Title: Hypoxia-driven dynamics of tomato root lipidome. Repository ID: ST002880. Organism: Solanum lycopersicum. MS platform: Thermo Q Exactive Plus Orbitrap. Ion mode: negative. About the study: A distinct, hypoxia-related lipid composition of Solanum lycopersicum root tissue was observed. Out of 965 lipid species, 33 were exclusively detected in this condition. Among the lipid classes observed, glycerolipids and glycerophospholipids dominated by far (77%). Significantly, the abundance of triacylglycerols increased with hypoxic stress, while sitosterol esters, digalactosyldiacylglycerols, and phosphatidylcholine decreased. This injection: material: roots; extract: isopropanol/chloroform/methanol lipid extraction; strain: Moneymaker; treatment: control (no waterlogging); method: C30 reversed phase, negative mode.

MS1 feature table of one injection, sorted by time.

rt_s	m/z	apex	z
1405	333.856	8.3e4	-
1405	184.889	7.3e4	-
1405	127.039	5.8e4	-
1405	248.960	2.4e5	-
1405	190.887	1.0e5	-
1405	158.968	6.4e4	-
1405	160.891	6.3e4	-
1407	148.918	7.8e4	-
1409	112.980	1.7e5	-
1410	113.023	2.2e5	-
1410	127.039	5.8e4	-
1411	113.987	5.4e5	-
1411	112.945	1.8e5	-
1411	113.024	7.5e4	-
1411	117.935	3.3e5	-
1412	116.919	4.9e5	-
1412	212.849	7.7e4	-
1413	103.039	1.3e5	-
1415	113.024	1.4e5	-
1416	134.893	2.5e5	-
1417	871.666	3.4e5	1
1417	112.946	1.3e5	-
1418	112.980	1.5e5	-
1419	136.890	1.2e5	-
1420	138.018	1.5e5	-
1421	433.368	1.6e5	1
1421	134.920	7.6e4	-
1421	726.661	6.1e4	1
1421	113.987	4.8e5	-
1421	113.925	3.2e5	-
1421	248.960	2.6e5	-
1421	117.918	2.1e5	-
1421	112.980	1.6e5	-
1421	317.006	6.3e4	-
1421	158.968	6.1e4	-
1422	294.950	1.0e5	-
1422	197.962	1.0e5	-
1423	112.945	1.4e5	-
1425	852.639	6.4e4	-
1426	738.661	1.8e5	1
1427	873.673	7.0e4	-
1429	146.922	1.4e5	-
1430	113.023	1.2e5	-
1431	100.932	2.9e5	-
1431	112.980	1.1e5	-
1432	113.023	1.7e5	-
1436	828.649	2.6e5	1
1436	127.039	6.5e4	-
1437	134.893	3.0e5	-
1437	271.016	2.7e5	1
1437	142.928	2.4e5	-
1437	613.556	2.3e5	1
1437	294.950	1.4e5	-
1437	134.920	6.6e4	-
1439	942.716	1.6e5	1
1439	197.962	1.5e5	-
1439	114.988	1.5e5	-
1439	147.920	9.7e4	-
1440	113.925	2.8e5	-
1440	180.972	9.0e4	-
1441	127.039	6.0e4	-
1442	290.865	1.1e5	-
1442	158.990	1.0e5	-
1442	214.909	7.9e4	-
1442	156.894	7.7e4	-
1442	284.867	6.9e4	-
1442	257.908	5.9e4	-
1442	160.917	2.3e5	-
1442	189.920	2.1e5	-
1442	216.879	2.0e5	-
1442	112.980	1.9e5	-
1442	112.946	1.9e5	-
1442	210.916	1.5e5	-
1442	259.900	1.1e5	-
1443	228.905	1.9e5	-
1443	280.898	1.1e5	-
1443	117.918	1.9e5	-
1443	113.022	1.1e5	-
1443	335.856	6.8e4	-
1444	213.910	2.6e5	-
1445	288.865	9.9e4	-
1446	160.891	8.2e4	-
1447	162.892	9.5e4	-
1447	287.866	6.9e4	-
1448	221.878	1.4e5	-
1448	190.887	1.0e5	-
1448	100.945	6.4e4	-
1448	319.872	6.3e4	-
1449	220.877	2.5e5	-
1449	219.878	2.3e5	-
1449	101.932	2.0e5	-
1449	218.877	1.3e5	-
1449	136.890	1.3e5	-
1449	333.856	8.5e4	-
1449	236.930	7.5e4	-
1449	113.925	3.7e5	-
1449	222.878	3.6e5	-
1449	133.922	3.3e5	-
1449	160.917	2.7e5	-
1449	117.918	2.3e5	-
1449	200.858	1.8e5	-
1449	131.914	1.6e5	-
1449	224.880	1.5e5	-
1449	130.928	1.4e5	-
1449	145.930	1.1e5	-
1449	187.888	7.0e4	-
1449	159.893	6.9e4	-
1449	184.889	6.9e4	-
1449	160.990	5.9e4	-
1450	142.928	3.3e5	-
1450	114.933	2.4e5	-
1450	134.920	8.7e4	-
1450	332.855	6.0e4	-
1451	112.980	1.9e5	-
1452	336.855	1.3e5	1
1452	156.980	4.6e5	-
1452	258.901	4.6e5	-
1452	334.854	9.9e4	-
1452	330.857	8.7e4	-
1452	137.034	6.1e4	-
1452	158.981	5.9e4	-
1454	134.893	4.4e5	-
1454	112.980	1.9e5	-
1454	188.887	8.3e4	-
1454	135.893	5.9e4	-
1454	138.018	1.6e5	-
1454	212.849	8.2e4	-
1454	127.039	6.2e4	-
1454	210.848	5.9e4	-
1455	112.980	1.7e5	-
1457	116.919	4.5e5	-
1457	112.944	1.7e5	-
1457	113.022	1.3e5	-
1457	158.990	1.0e5	-
1459	146.922	1.5e5	-
1459	752.677	1.1e5	1
1461	885.682	5.1e5	1
1464	113.023	1.7e5	-
1465	116.920	2.9e5	-
1465	627.572	1.0e5	-
1466	859.666	2.3e5	1
1466	158.990	8.2e4	-
1467	113.925	1.3e5	-
1467	665.588	2.7e5	1
1468	721.463	6.2e4	2
1469	127.039	6.0e4	-
1470	103.039	1.3e5	-
1472	114.933	2.3e5	-
1472	336.855	1.9e5	-
1472	117.918	1.8e5	-
1472	259.900	1.1e5	-
1472	145.930	9.7e4	-
1472	740.677	7.8e4	1
1473	258.901	5.0e5	-
1473	113.925	2.8e5	-
1473	142.928	2.6e5	-
1473	130.928	1.2e5	-
1474	112.980	2.2e5	-
1474	158.990	8.6e4	-
1474	300.067	6.6e4	-
1475	274.896	6.0e4	-
1476	127.039	6.5e4	-
1476	313.078	5.9e4	-
1477	145.049	2.4e5	-
1477	239.059	1.1e5	-
1477	112.980	2.3e5	-
1477	112.945	2.2e5	-
1477	200.858	2.0e5	-
1477	158.990	1.2e5	-
1479	250.145	7.3e4	-
1480	145.049	2.1e5	-
1481	333.856	1.2e5	-
1481	160.891	6.7e4	-
1483	627.572	3.0e5	1
1484	113.023	2.4e5	-
1484	112.981	1.9e5	-
1484	118.935	7.3e4	-
1484	101.932	1.7e5	-
1484	160.891	7.4e4	-
1484	134.920	6.6e4	-
1484	146.926	5.8e4	-
1485	113.024	2.4e5	-
1486	117.927	4.7e5	-
1486	118.923	2.9e5	-
1486	133.922	2.6e5	-
1486	112.946	2.0e5	-
1486	112.987	1.9e5	-
1486	117.918	1.9e5	-
1486	210.916	1.4e5	-
1486	145.925	6.0e4	-
1487	113.925	2.8e5	-
1487	160.978	1.0e5	-
1487	142.928	2.4e5	-
1488	112.945	1.9e5	-
1488	158.981	5.8e4	-
1489	131.914	1.2e5	-
1491	885.682	2.0e5	1
1492	873.682	7.4e4	1
1493	433.368	1.4e5	1
1495	113.023	2.2e5	-
1495	158.990	1.0e5	-
1495	134.920	5.9e4	-
1495	197.962	2.0e5	-
1495	329.901	6.3e4	-
1496	271.016	3.6e5	1
1496	228.905	2.1e5	-
1496	112.980	1.9e5	-
1496	294.950	1.9e5	-
1496	280.898	1.6e5	-
1496	287.866	9.3e4	-
1496	319.872	9.1e4	-
1496	288.865	8.4e4	-
1496	214.909	8.1e4	-
1496	284.867	7.9e4	-
1496	292.868	6.0e4	1
1497	213.910	2.6e5	1
1497	112.944	1.8e5	-
1497	290.865	1.1e5	-
1497	317.006	7.2e4	-
1497	289.866	6.0e4	-
1498	134.893	4.0e5	-
1498	113.925	2.5e5	-
1499	112.980	2.1e5	-
1499	334.854	1.3e5	-
1499	330.857	1.1e5	-
1499	335.856	9.2e4	-
1499	338.857	8.1e4	-
1499	299.919	7.5e4	-
1499	332.855	7.0e4	-
1499	256.906	5.9e4	-
1500	112.946	2.1e5	-
1500	228.994	1.0e5	-
1502	158.990	9.6e4	-
1503	112.981	1.7e5	-
1506	113.022	1.4e5	-
1506	313.078	1.3e5	1
1506	165.040	9.7e4	-
1507	239.059	1.9e5	-
1507	112.945	1.8e5	-
1507	135.893	7.9e4	-
1508	112.981	1.5e5	-
1510	219.878	3.1e5	-
1510	899.698	2.0e5	1
1510	190.887	1.3e5	-
1510	146.922	1.3e5	-
1512	116.920	3.8e5	-
1512	220.877	3.1e5	-
1512	216.879	2.7e5	-
1512	224.880	1.9e5	-
1512	221.878	1.8e5	-
1512	146.965	6.1e4	-
1513	197.962	2.4e5	-
1513	294.950	1.9e5	-
1514	113.023	2.2e5	-
1517	887.698	3.5e5	1
1517	112.980	2.0e5	-
1517	146.922	1.1e5	-
1517	158.990	9.5e4	-
1518	731.635	3.8e5	1
1518	112.980	1.9e5	-
1518	856.679	7.5e4	1
1520	100.924	1.4e5	1
1522	112.980	2.2e5	-
1522	158.990	1.1e5	-
1522	667.603	6.3e4	1
1523	117.935	4.7e5	-
1523	334.854	1.1e5	-
1524	142.928	2.1e5	-
1524	103.039	1.6e5	-
1524	119.106	7.1e4	-
1524	143.034	6.4e4	-
1525	338.857	8.4e4	-
1526	200.858	1.7e5	-
1526	210.916	1.3e5	-
1526	333.856	1.2e5	-
1527	113.023	2.4e5	-
1529	116.920	4.9e5	-
1529	213.910	2.1e5	-
1530	280.898	1.5e5	1
1530	239.059	9.3e4	-
1531	271.016	4.4e5	1
1531	319.872	8.3e4	-
1531	313.078	7.0e4	1
1531	214.909	6.6e4	-
1532	258.901	4.3e5	-
1532	114.988	1.6e5	-
1532	259.900	9.9e4	-
1532	317.006	7.7e4	-
1533	336.855	1.7e5	-
1533	330.857	1.1e5	-
1533	335.856	9.0e4	-
1533	100.945	7.2e4	-
1533	332.855	6.7e4	-
1533	256.906	5.9e4	-
1534	112.980	2.2e5	-
1534	113.023	2.1e5	-
1535	206.850	1.3e5	-
1535	158.990	9.5e4	-
1536	882.695	1.0e5	1
1540	112.945	2.0e5	-
1540	913.713	4.2e5	1
1541	146.922	1.3e5	-
1543	887.697	1.9e5	1
1545	158.990	1.1e5	-
1546	259.900	7.7e4	-
1547	116.919	5.2e5	-
1547	258.901	4.2e5	-
1547	112.945	2.2e5	-
1547	200.858	1.4e5	-
1547	330.857	9.5e4	1
1547	335.856	9.0e4	-
1549	338.857	7.4e4	-
1550	113.023	2.2e5	-
1550	239.059	1.6e5	-
1550	313.078	1.2e5	1
1550	165.040	8.6e4	-
1554	180.972	5.0e5	-
1554	149.936	4.7e5	-
1554	224.880	2.8e5	-
1554	261.914	2.6e5	-
1554	218.877	2.4e5	-
1554	145.049	2.3e5	-
1554	146.922	1.9e5	-
1554	162.892	1.6e5	-
1554	293.049	1.5e5	-
1554	146.965	1.5e5	-
1554	184.889	1.4e5	1
1554	260.916	1.4e5	-
1554	163.839	1.3e5	-
1554	154.972	1.3e5	-
1554	165.836	1.2e5	-
1554	159.893	1.2e5	-
1554	342.855	1.1e5	-
1554	156.894	1.0e5	-
1554	264.934	1.0e5	-
1554	183.897	9.7e4	-
1554	341.857	9.2e4	-
1554	236.083	9.1e4	-
1554	170.832	8.6e4	-
1554	173.868	8.5e4	-
1554	129.974	7.6e4	-
1554	144.027	7.6e4	-
1554	251.885	7.4e4	-
1554	397.889	6.5e4	-
1554	158.892	5.8e4	-
1555	190.858	1.1e5	-
1555	235.085	8.5e4	-
1555	195.024	7.8e4	-
1555	329.901	7.3e4	-
1555	192.856	6.7e4	-
1557	294.950	4.4e5	1
1557	280.898	3.4e5	1
1557	241.856	8.9e4	-
1559	243.953	9.1e4	-
1560	112.980	1.9e5	-
1560	913.714	1.4e5	1
1560	319.872	9.8e4	-
1561	113.023	2.5e5	-
1563	901.714	6.4e4	1
1564	334.854	1.1e5	-
1565	112.980	2.1e5	-
1565	113.022	1.6e5	-
1565	333.856	1.1e5	-
1565	336.855	1.8e5	1
1566	136.890	2.3e5	-
1566	210.848	1.8e5	-
1566	239.059	1.4e5	-
1566	313.078	1.1e5	-
1566	165.040	6.8e4	-
1567	212.849	2.6e5	-
1567	209.849	1.8e5	-
1567	206.850	1.8e5	-
1567	208.848	1.4e5	-
1567	135.893	8.3e4	-
1568	211.850	1.1e5	-
1568	214.851	1.1e5	-
1568	193.879	7.0e4	-
1568	194.877	6.1e4	-
1568	180.858	5.8e4	-
1570	146.965	9.1e4	-
1570	243.953	7.3e4	-
1571	214.846	9.9e4	-
1574	927.729	1.6e5	1
1575	695.634	1.0e5	1
1576	112.980	2.1e5	-
1576	112.981	1.9e5	-
1576	158.990	1.0e5	-
1578	113.023	2.4e5	-
1579	915.729	2.4e5	1
1580	165.040	6.7e4	-
1581	239.059	1.5e5	-
1581	313.078	1.1e5	1
1582	112.945	2.0e5	-
1584	117.935	4.1e5	-
1584	113.023	2.6e5	-
1585	112.980	2.1e5	-
1585	335.856	8.2e4	-
1586	317.006	9.3e4	-
1587	280.898	3.1e5	1
1589	154.972	1.9e5	-
